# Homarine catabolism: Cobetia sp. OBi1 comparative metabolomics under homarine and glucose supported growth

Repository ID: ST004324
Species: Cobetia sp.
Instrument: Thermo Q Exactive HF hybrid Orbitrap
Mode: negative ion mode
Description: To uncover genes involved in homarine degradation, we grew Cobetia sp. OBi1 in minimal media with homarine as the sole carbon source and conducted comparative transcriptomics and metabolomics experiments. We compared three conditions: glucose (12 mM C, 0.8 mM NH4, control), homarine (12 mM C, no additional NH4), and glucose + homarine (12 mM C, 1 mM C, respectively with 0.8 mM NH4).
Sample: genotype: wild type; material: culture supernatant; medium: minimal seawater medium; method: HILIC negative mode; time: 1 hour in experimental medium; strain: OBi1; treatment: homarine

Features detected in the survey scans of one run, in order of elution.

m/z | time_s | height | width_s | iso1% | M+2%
153.030 | 1297 | 7.2e4 | 8 | - | -
227.120 | 1298 | 1.1e5 | 28 | - | -
173.977 | 1298 | 6.4e4 | 7 | - | -
129.091 | 1299 | 1.5e5 | 32 | - | -
166.062 | 1300 | 2.1e5 | 13 | - | -
284.268 | 1300 | 2.0e5 | 6 | - | -
94.004 | 1300 | 1.5e5 | 7 | - | -
154.062 | 1300 | 1.5e5 | 12 | - | -
184.063 | 1300 | 1.3e5 | 25 | - | -
199.062 | 1300 | 1.1e5 | 10 | - | -
137.046 | 1300 | 9.9e4 | 8 | - | -
107.037 | 1300 | 9.8e4 | 8 | - | -
218.068 | 1300 | 7.7e4 | 8 | - | -
119.035 | 1300 | 6.1e4 | 13 | - | -
198.956 | 1301 | 1.0e5 | 10 | - | -
161.083 | 1301 | 9.5e4 | 10 | - | -
158.072 | 1301 | 7.8e4 | 6 | - | -
222.915 | 1301 | 9.5e4 | 40 | - | -
191.975 | 1301 | 6.9e4 | 6 | - | -
122.967 | 1301 | 6.1e4 | 14 | - | -
177.078 | 1302 | 2.7e5 | 12 | - | -
152.035 | 1302 | 6.9e4 | 5 | - | -
149.046 | 1303 | 3.1e5 | 13 | - | -
204.089 | 1303 | 1.1e5 | 16 | - | -
172.051 | 1303 | 1.1e5 | 15 | - | -
190.062 | 1303 | 7.2e4 | 21 | - | -
181.073 | 1303 | 5.7e4 | 7 | - | -
165.019 | 1304 | 5.6e4 | 5 | - | -
103.039 | 1305 | 8.4e4 | 23 | - | -
304.921 | 1305 | 6.3e4 | 15 | - | -
97.040 | 1308 | 3.7e5 | 29 | - | -
111.055 | 1308 | 3.3e5 | 28 | - | -
188.057 | 1308 | 1.7e5 | 26 | - | -
176.083 | 1308 | 7.4e4 | 14 | - | -
322.919 | 1308 | 5.2e4 | 11 | - | -
141.966 | 1308 | 5.1e4 | 8 | - | -
174.078 | 1309 | 8.3e4 | 9 | - | -
196.063 | 1309 | 7.7e4 | 9 | - | -
162.067 | 1310 | 3.2e5 | 14 | - | -
339.201 | 1310 | 2.7e5 | 8 | - | -
205.073 | 1310 | 1.5e5 | 6 | - | -
162.078 | 1310 | 8.2e4 | 9 | - | -
141.066 | 1310 | 7.9e4 | 10 | - | -
108.045 | 1310 | 5.2e4 | 9 | - | -
115.075 | 1311 | 2.8e5 | 14 | - | -
111.019 | 1311 | 2.5e5 | 23 | - | -
218.068 | 1311 | 6.8e4 | 10 | - | -
135.035 | 1312 | 5.3e4 | 19 | - | -
150.959 | 1313 | 5.8e4 | 14 | - | -
61.998 | 1314 | 1.8e5 | 26 | - | -
211.074 | 1314 | 7.3e4 | 10 | - | -
173.977 | 1314 | 7.1e4 | 10 | - | -
328.926 | 1315 | 5.6e4 | 5 | - | -
164.065 | 1316 | 8.4e4 | 5 | - | -
88.003 | 1318 | 2.6e5 | 18 | - | -
129.055 | 1318 | 1.4e5 | 18 | - | -
